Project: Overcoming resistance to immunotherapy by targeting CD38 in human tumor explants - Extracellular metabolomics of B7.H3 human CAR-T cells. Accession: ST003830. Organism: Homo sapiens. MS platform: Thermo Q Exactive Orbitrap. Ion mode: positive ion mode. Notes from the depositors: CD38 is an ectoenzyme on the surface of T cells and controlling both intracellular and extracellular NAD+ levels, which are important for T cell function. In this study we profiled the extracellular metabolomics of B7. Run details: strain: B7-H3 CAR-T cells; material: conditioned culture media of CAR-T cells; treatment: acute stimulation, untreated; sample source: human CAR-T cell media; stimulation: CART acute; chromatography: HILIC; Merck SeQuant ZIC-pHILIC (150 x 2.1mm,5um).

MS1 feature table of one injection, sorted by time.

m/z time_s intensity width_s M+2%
338.806 1096 1.5e6 15 -
300.812 1096 6.6e5 14 -
382.796 1096 6.2e5 14 -
161.905 1096 5.6e5 16 -
200.201 1096 2.8e5 123 -
590.780 1096 2.6e5 13 -
526.717 1097 3.7e5 14 -
420.752 1097 3.6e5 14 -
260.858 1097 3.5e5 13 -
460.745 1097 3.1e5 14 -
96.928 1099 1.1e6 19 -
354.780 1099 4.1e5 14 -
243.981 1099 2.9e5 23 -
314.788 1099 2.8e5 12 -
160.897 1100 5.5e5 9 -
277.095 1101 2.9e5 26 -
202.217 1102 8.0e5 124 -
210.089 1102 4.7e5 28 -
250.051 1103 2.6e6 31 8
318.645 1108 3.6e5 50 -
360.170 1109 8.5e5 27 -
360.671 1115 3.0e5 23 -
356.856 1120 6.3e5 25 -
396.849 1120 3.9e5 24 -
544.247 1121 5.0e5 73 -
171.113 1125 2.2e6 42 -
128.071 1127 2.2e6 41 -
130.159 1127 1.9e6 119 -
146.154 1127 2.7e5 110 -
228.196 1138 4.7e5 102 -
158.154 1139 4.4e5 122 -
124.087 1142 2.5e6 5 -
98.071 1142 8.5e5 7 -
234.918 1144 2.0e6 19 -
274.910 1144 1.7e6 10 -
168.946 1144 8.9e5 13 -
340.882 1144 8.1e5 7 -
380.875 1144 5.4e5 6 -
446.847 1144 3.7e5 5 -
194.115 1144 3.3e5 13 -
327.651 1147 6.3e5 46 -
317.157 1150 3.3e5 25 -
344.147 1153 5.4e5 29 -
124.087 1155 2.7e6 5 -
123.040 1155 1.2e6 73 14
685.282 1155 6.6e5 29 11
164.067 1155 5.1e5 83 -
263.146 1155 3.2e5 52 -
186.944 1155 2.7e5 54 -
290.124 1160 3.9e5 83 -
128.071 1161 1.9e6 59 -
176.092 1161 3.8e5 47 -
241.155 1167 2.7e5 95 -
119.090 1167 2.7e5 59 -
194.085 1169 5.2e5 59 -
344.146 1169 3.7e5 8 -
172.133 1171 2.2e6 83 -
156.077 1171 1.3e6 59 -
88.076 1171 8.8e5 36 -
152.047 1171 5.5e5 106 -
149.023 1171 5.4e5 114 -
190.108 1171 4.4e5 59 -
168.138 1171 4.2e5 104 -
222.109 1172 1.4e6 20 -
158.093 1172 3.9e5 83 -
187.144 1172 2.6e5 83 -
187.225 1173 5.5e5 119 -
144.982 1173 3.3e5 59 -
202.180 1182 4.2e5 115 -
146.165 1182 3.0e5 121 -
291.640 1183 3.0e5 59 -
337.172 1183 2.9e5 59 -
155.107 1184 2.8e5 83 -
197.017 1185 5.1e5 58 -
109.101 1185 3.5e5 59 -
194.118 1185 3.1e5 58 -
372.175 1185 2.8e5 59 -
171.149 1186 2.6e5 111 -
132.066 1194 5.0e5 119 -
116.071 1194 4.5e5 83 -
125.071 1194 4.0e5 117 -
128.107 1194 3.9e5 59 -
74.097 1197 5.2e5 46 -
171.113 1198 2.5e6 70 -
143.040 1198 1.8e6 59 -
239.139 1198 1.4e6 83 -
114.092 1198 1.4e6 59 -
104.071 1198 1.2e6 10 -
374.904 1198 6.1e5 54 11
119.040 1198 5.9e5 10 -
296.926 1198 4.9e5 58 -
198.001 1198 4.1e5 59 -
273.960 1198 2.9e5 51 -
351.938 1200 4.4e5 42 -
297.960 1200 3.0e5 55 -
